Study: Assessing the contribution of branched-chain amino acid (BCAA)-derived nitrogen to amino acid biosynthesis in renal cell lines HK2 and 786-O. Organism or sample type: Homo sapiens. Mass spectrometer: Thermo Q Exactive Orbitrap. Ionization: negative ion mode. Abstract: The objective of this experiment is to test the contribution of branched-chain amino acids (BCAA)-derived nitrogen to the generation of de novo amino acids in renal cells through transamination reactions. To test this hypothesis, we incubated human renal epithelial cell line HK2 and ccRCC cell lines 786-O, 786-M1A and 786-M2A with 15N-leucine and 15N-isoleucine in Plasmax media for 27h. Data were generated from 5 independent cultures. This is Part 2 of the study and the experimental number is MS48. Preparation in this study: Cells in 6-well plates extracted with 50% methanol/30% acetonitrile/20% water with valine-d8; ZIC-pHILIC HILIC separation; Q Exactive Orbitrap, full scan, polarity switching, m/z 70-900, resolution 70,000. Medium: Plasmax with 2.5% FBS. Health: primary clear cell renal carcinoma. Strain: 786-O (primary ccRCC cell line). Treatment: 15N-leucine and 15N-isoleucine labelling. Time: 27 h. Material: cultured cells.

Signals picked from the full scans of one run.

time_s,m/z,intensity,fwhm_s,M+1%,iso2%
16,94.980,4.0e6,9,-,-
19,91.022,2.4e6,7,-,-
44,143.107,1.1e6,18,-,-
48,94.980,4.2e6,34,1,-
58,91.022,2.4e6,17,-,-
59,94.980,4.3e6,17,-,-
67,172.957,2.8e6,21,-,-
72,101.061,2.4e6,22,-,-
81,666.059,1.4e7,8,46,13
81,93.034,2.0e6,49,-,-
82,473.282,4.6e6,9,28,5
84,339.199,4.1e6,9,19,5
84,421.226,3.7e6,10,21,3
84,441.252,1.2e6,9,19,-
85,311.168,1.4e8,9,18,4
85,297.152,1.2e8,9,18,4
85,265.147,7.4e7,9,13,5
85,325.184,4.6e7,9,20,4
85,309.174,7.9e6,9,13,6
85,353.200,4.4e6,10,19,8
85,397.226,2.4e6,9,24,-
85,279.163,2.1e6,8,11,7
85,293.179,1.9e6,10,14,-
85,323.168,1.6e6,9,24,28
86,255.233,4.7e6,9,21,-
86,283.264,3.4e6,10,22,-
86,309.153,3.2e6,10,19,34
86,283.137,2.9e6,8,14,-
86,295.137,2.6e6,8,14,37
86,279.127,2.5e6,8,17,17
86,333.089,2.4e6,8,17,-
86,497.167,2.3e6,10,26,-
86,333.126,1.9e6,8,22,-
86,327.163,1.7e6,9,15,-
86,255.087,1.6e6,9,27,-
86,597.385,1.5e6,10,34,-
86,655.426,1.5e6,9,30,-
86,341.179,1.2e6,8,24,-
87,248.080,2.4e7,10,27,-
87,291.079,1.6e7,9,15,2
87,249.153,5.7e6,8,15,6
87,251.095,2.6e6,8,14,6
87,249.077,2.5e6,9,22,-
87,281.142,1.8e6,8,12,-
87,123.902,1.7e6,33,-,-
87,539.343,1.5e6,9,32,-
87,209.085,1.5e6,8,-,-
87,227.201,1.1e6,9,14,-
89,241.072,7.8e6,9,24,-
89,481.301,1.5e6,9,31,-
89,235.137,1.5e6,8,-,-
89,388.155,1.5e6,11,28,-
89,199.170,1.4e6,9,17,-
90,423.260,1.5e6,9,25,-
90,234.064,1.5e6,10,29,-
90,301.217,1.1e6,10,24,-
90,349.084,1.1e6,6,22,-
91,291.043,7.2e6,6,14,-
91,171.139,2.6e6,9,11,-
93,395.243,4.1e6,10,25,4
93,307.074,2.0e6,8,19,-
93,209.094,1.4e6,8,-,-
94,249.032,4.0e7,8,13,1
94,157.123,6.0e6,8,9,-
94,248.985,5.2e6,8,6,63
94,205.159,2.1e6,13,15,-
94,361.150,1.1e6,9,19,-
96,143.107,3.5e6,12,9,-
96,237.994,1.2e6,12,-,-
98,242.176,1.2e7,6,13,1
98,199.097,1.3e6,11,10,-
100,171.066,7.7e6,8,8,-
100,129.092,7.2e6,8,7,-
101,228.160,3.0e6,5,12,-
101,171.102,2.3e6,10,10,-
103,185.027,2.0e7,6,8,5
103,341.280,3.3e6,6,22,-
103,315.181,2.1e6,6,17,-
103,215.092,1.5e6,8,13,-
103,157.087,1.4e6,6,-,-
104,207.012,1.0e7,9,9,4
104,115.076,4.2e6,31,8,-
104,129.056,1.8e6,6,-,-
105,231.019,6.3e6,5,6,31
105,187.061,2.2e6,6,10,-
105,261.134,2.1e6,5,-,-
105,189.076,2.0e6,6,-,-
105,186.113,2.0e6,6,-,-
105,217.108,1.8e6,5,-,-
105,158.082,1.5e6,6,-,-
105,116.907,1.5e6,6,-,-
105,118.904,1.4e6,6,-,-
105,309.101,1.4e6,5,-,-
105,108.996,1.2e6,8,-,-
105,245.102,1.1e6,6,15,-
106,183.082,1.2e8,6,10,1
106,182.076,4.8e6,6,-,-
106,202.029,4.7e6,11,7,-
106,180.033,4.1e6,9,6,4
106,139.092,3.3e6,6,8,6
106,101.061,2.6e6,32,-,-
106,210.992,2.0e6,9,-,-
106,199.007,1.5e6,9,-,-
106,292.140,1.5e6,6,11,-
106,171.012,1.4e6,29,-,-
109,105.960,2.1e6,14,-,-
109,487.196,2.0e6,10,21,-
109,213.053,1.6e6,8,10,-
109,208.064,1.2e6,8,-,-
111,218.103,1.0e7,10,10,1
111,484.063,2.6e6,10,17,22
111,500.058,2.3e6,9,17,17
111,137.035,1.1e6,5,-,-
113,194.049,7.1e7,10,6,5
113,413.160,4.0e6,7,15,4
113,424.060,2.1e6,9,15,18
113,87.045,1.6e6,50,-,-
113,411.087,1.3e6,7,14,-
114,368.014,1.3e6,10,13,11
115,208.028,4.6e6,10,6,5
115,165.963,3.9e6,6,-,-
116,94.980,4.6e6,60,-,-
120,213.963,4.0e6,16,8,8
120,105.960,2.7e6,9,3,4
123,98.949,8.2e6,10,-,-
123,165.963,5.2e6,19,4,10
123,100.946,3.0e6,9,-,-
124,100.985,1.1e6,9,-,-
124,137.986,1.1e6,24,-,-
125,181.991,2.5e6,21,-,-
127,75.009,1.2e7,10,-,-
127,167.001,5.3e6,36,4,5
127,101.061,2.2e6,6,-,-
127,108.978,1.6e6,16,-,-
127,149.968,1.2e6,25,-,-
128,133.991,2.6e6,9,-,-
128,150.989,2.4e6,16,5,-
134,87.045,1.6e6,11,6,-
134,100.985,1.1e6,16,-,-
138,93.034,2.2e6,54,-,-
144,75.009,1.5e7,5,4,2
146,75.009,1.4e7,7,4,2
149,93.034,2.1e6,42,-,-
150,101.061,2.7e6,26,-,-
150,115.076,2.4e6,90,-,-
151,94.980,3.9e6,10,-,-
151,91.022,2.6e6,95,-,-
151,143.107,1.3e6,31,-,-
153,150.989,4.3e6,4,10,23
153,220.907,1.4e6,5,-,-
153,114.936,1.1e6,9,-,-
154,142.957,1.9e7,5,2,33
154,232.961,5.9e6,5,4,11
154,124.991,5.1e6,5,-,-
154,101.061,2.9e6,62,-,-
154,237.124,2.8e6,6,13,-
154,105.955,2.7e6,5,-,-
154,500.058,2.6e6,6,20,14
154,309.101,2.5e6,5,-,-
154,353.048,2.5e6,5,25,-
154,292.140,2.4e6,5,-,-
154,224.023,1.7e6,5,-,-
154,261.134,1.6e6,5,-,-
154,158.082,1.6e6,5,-,-
154,79.956,1.4e6,6,-,-
154,173.045,1.3e6,6,-,-
154,229.038,1.2e6,5,-,-
154,135.012,1.2e6,5,-,-
154,204.124,1.1e6,5,-,-
155,194.049,4.3e8,6,6,4
155,183.082,2.4e8,5,9,1
155,389.105,1.1e7,6,13,8
155,182.076,9.3e6,5,-,-
155,139.092,6.5e6,5,8,-
155,411.087,5.7e6,6,-,-
155,189.076,4.5e6,5,8,-
155,424.059,3.5e6,5,32,17
155,121.029,3.4e6,6,4,-
155,186.113,3.4e6,5,-,-
155,195.048,2.7e6,6,-,-
155,427.138,1.7e6,6,10,-
155,440.000,1.7e6,6,-,-
156,133.991,1.1e8,7,4,5
156,208.028,4.9e7,7,6,5
156,137.035,5.4e6,7,7,-
156,234.041,2.5e6,9,-,-
156,80.965,2.0e6,7,-,-
156,256.049,1.6e6,6,-,-
156,278.031,1.3e6,9,12,-
156,364.270,1.3e6,13,-,-
156,119.976,1.2e6,10,-,-
159,213.012,2.3e7,14,24,-
159,214.010,2.1e6,11,24,-
159,427.031,1.7e6,13,22,9
159,123.902,1.4e6,14,-,-
160,115.040,1.3e6,10,11,-
161,136.991,1.7e6,11,-,-
165,100.985,1.1e6,13,-,-
167,188.935,6.9e6,12,2,13
167,128.942,1.9e6,6,-,-
169,162.077,4.8e6,10,6,-
169,413.160,1.7e6,15,17,4
170,200.002,2.3e6,13,9,5
170,100.985,1.1e6,5,-,-
173,218.103,2.1e7,14,10,1
173,185.012,1.4e6,14,5,4
177,110.976,6.2e6,14,1,4
177,100.985,1.1e6,6,-,-
178,94.980,4.6e6,24,-,-
178,89.024,4.1e6,8,-,-
178,106.981,2.0e6,14,3,-
179,137.001,1.8e6,9,4,-
185,84.951,1.5e6,7,-,-
185,100.985,1.2e6,19,-,-
186,89.024,1.0e7,9,-,-
188,89.024,8.5e6,7,-,-
188,173.045,1.1e6,28,9,-
190,82.954,4.3e6,17,-,-
190,84.951,1.6e6,8,-,-
195,262.033,1.3e6,9,6,29
197,178.072,4.1e6,11,8,-
199,187.041,2.5e6,14,-,-
200,146.045,1.3e6,7,7,-
202,89.024,3.2e7,10,4,1
202,140.968,3.3e6,10,2,9
202,157.962,1.3e6,6,-,-
204,156.963,8.3e7,15,2,9
205,93.034,2.1e6,52,-,-
209,311.091,7.7e6,18,11,4
209,241.941,3.0e6,11,2,10
211,208.119,1.3e7,18,8,1
214,209.949,1.2e6,17,13,12
215,148.061,9.4e6,13,6,1
215,120.066,1.5e6,15,6,-
218,146.966,5.6e6,28,-,-
218,211.057,4.2e6,15,20,2
219,306.057,1.5e6,14,9,-
220,164.071,3.7e6,14,9,-
223,196.028,1.7e7,24,5,4
223,91.040,1.1e6,10,-,-
225,129.019,1.1e6,19,-,-
229,215.837,2.3e6,19,-,-
230,126.905,3.4e6,17,-,-
230,87.045,1.6e6,27,-,-
232,129.038,1.3e6,10,-,-
234,115.003,1.4e6,22,5,-
236,101.061,2.7e6,38,-,-
237,128.035,2.7e7,19,6,1
237,115.076,2.3e6,18,-,-
239,183.974,1.3e6,15,-,-
239,115.003,1.1e6,12,6,-
242,140.986,4.3e6,29,-,-
242,342.115,1.3e6,14,11,-
244,122.976,1.5e7,75,2,5
244,123.971,2.1e6,15,-,-
250,405.118,3.7e6,15,14,4
250,87.045,1.6e6,23,-,-
251,131.084,3.7e6,18,8,-
251,130.087,3.3e6,15,8,9
252,146.045,2.1e6,24,6,-
253,115.076,2.3e6,6,-,-
253,421.095,1.8e6,22,14,10
253,143.107,1.2e6,9,-,-
253,294.026,1.2e6,29,10,-
255,210.044,6.8e7,25,6,4
255,336.042,3.4e6,17,8,9
255,374.112,1.3e6,18,14,5
255,298.956,1.1e6,25,-,-
256,100.985,1.2e6,34,-,-
257,124.991,7.4e7,23,2,5
257,106.981,6.8e6,27,2,5
257,397.095,1.4e6,14,12,9
260,94.980,7.0e6,136,-,-
260,93.034,2.2e6,154,-,-
260,87.045,1.7e6,121,-,-
261,91.022,2.7e6,144,-,-
262,289.071,2.3e6,14,8,5
266,101.061,2.8e6,127,-,-
266,143.107,1.2e6,19,-,-
267,130.087,2.5e6,13,-,-
274,131.084,3.8e6,23,-,-
274,130.087,2.8e6,14,-,-
275,128.035,1.1e6,13,-,-
280,140.986,3.1e6,49,-,-
280,176.056,1.7e6,18,7,-
281,525.117,1.3e7,29,18,63
283,162.077,2.3e6,21,7,-
283,529.110,1.3e6,29,20,-
286,172.957,1.4e6,15,-,-
286,143.107,1.3e6,16,-,-
289,281.135,2.0e6,18,10,-
291,344.131,1.1e6,23,-,-
293,211.039,1.5e6,26,4,5
298,100.985,1.2e6,69,-,-
305,203.082,7.9e6,21,11,-
307,91.022,2.4e6,5,-,-
308,152.002,1.8e6,8,-,-
314,172.957,2.8e6,40,-,-
315,91.022,2.5e6,18,-,-
315,152.002,2.5e6,8,4,5
315,143.107,1.2e6,14,-,-
317,242.034,2.2e6,25,7,5
319,170.996,1.6e6,8,-,-
319,132.030,1.6e6,20,-,-
319,166.054,1.5e6,212,-,-
325,231.995,2.6e6,24,4,8
327,170.996,2.3e6,23,3,5
327,169.849,1.6e6,6,-,-
327,80.917,1.3e6,8,-,-
334,168.033,2.5e6,6,-,-
334,142.917,1.2e6,18,-,-
336,80.917,2.1e6,9,-,-
336,78.919,1.8e6,23,-,-
336,143.107,1.2e6,38,-,-
336,140.919,1.2e6,23,-,-
336,254.882,1.1e6,32,-,-
337,167.851,1.4e6,25,-,-
338,169.849,2.1e6,16,-,-
339,80.917,2.3e6,13,-,-
343,244.018,1.8e6,19,7,98
344,94.980,5.7e6,15,-,-
344,164.092,4.6e6,16,7,-
344,200.023,2.8e6,34,4,5
344,172.957,1.2e6,18,-,-
346,135.030,1.9e6,24,5,-
347,116.071,3.8e6,24,6,-
348,91.022,2.5e6,30,-,-
349,123.902,1.8e6,13,-,-
352,124.122,6.3e6,24,5,1
355,94.980,5.6e6,60,-,-
356,168.033,1.1e7,18,-,-
356,132.868,4.2e6,8,-,-
361,202.066,1.1e6,30,6,-
362,169.834,4.1e6,29,-,-
362,171.831,1.9e6,30,-,-
363,167.836,3.2e6,31,-,-
363,200.069,3.1e6,33,-,-
366,143.107,1.1e6,46,-,-
367,230.043,2.0e6,28,9,35
371,168.033,2.0e7,20,5,1
371,136.891,1.2e6,11,-,-
375,132.868,8.0e6,20,-,-
375,114.056,7.4e6,25,5,1
375,134.865,6.9e6,54,-,-
376,94.925,1.1e6,12,-,-
380,206.067,2.0e6,29,-,-
381,87.045,1.2e6,12,-,-
383,187.097,2.7e6,30,10,-
383,101.061,1.8e6,5,-,-
383,136.891,1.2e6,30,-,-
385,192.087,2.8e6,30,8,-
386,192.051,6.7e6,29,7,-
386,111.020,1.4e6,25,-,-
387,237.124,3.1e6,35,14,-
387,135.030,2.9e6,45,6,-
387,101.061,2.0e6,20,-,-
391,208.934,2.6e7,19,0,41
391,168.033,2.2e7,20,-,-
391,96.970,1.5e7,7,-,-
391,286.911,6.0e6,22,-,-
391,209.934,2.7e6,17,10,37
392,288.908,2.6e6,21,-,-
392,172.957,1.9e6,15,-,-
395,232.924,2.4e6,22,-,-
396,92.928,6.4e6,22,-,-
396,94.925,4.5e6,32,-,-
397,312.908,2.4e6,20,25,44
398,96.970,1.6e7,14,1,-
400,330.918,2.0e6,20,27,47
400,198.954,1.0e6,20,-,-
401,172.957,1.6e6,10,-,-
407,158.040,4.6e6,6,-,-
408,96.970,1.6e7,21,-,-
408,98.967,6.1e6,45,-,-
413,98.967,6.2e6,14,-,-
414,92.928,3.6e6,14,-,-
414,94.980,2.9e6,10,-,-
416,156.043,3.0e7,10,5,36
419,327.131,1.1e6,11,16,-
421,287.052,5.3e7,14,8,2
421,288.049,1.4e7,14,10,2
421,111.020,9.4e6,12,5,2
421,112.017,2.6e6,12,6,-
421,249.126,2.0e6,15,9,-
421,208.028,1.6e6,12,14,-
421,93.034,1.4e6,5,-,-
421,243.062,1.3e6,14,13,-
422,215.032,1.4e7,14,7,35
422,136.863,2.4e6,92,-,-
422,196.074,1.6e6,17,10,35
422,136.891,1.2e6,7,-,-
422,146.082,1.2e6,10,7,-
423,132.868,8.1e6,9,-,-
423,134.894,4.1e6,20,-,-
423,159.041,1.4e6,11,12,13
426,191.056,1.2e6,21,-,-
427,169.834,3.8e6,36,-,-
427,167.836,2.9e6,37,-,-
427,171.831,1.9e6,36,-,-
428,120.066,1.2e7,24,4,-
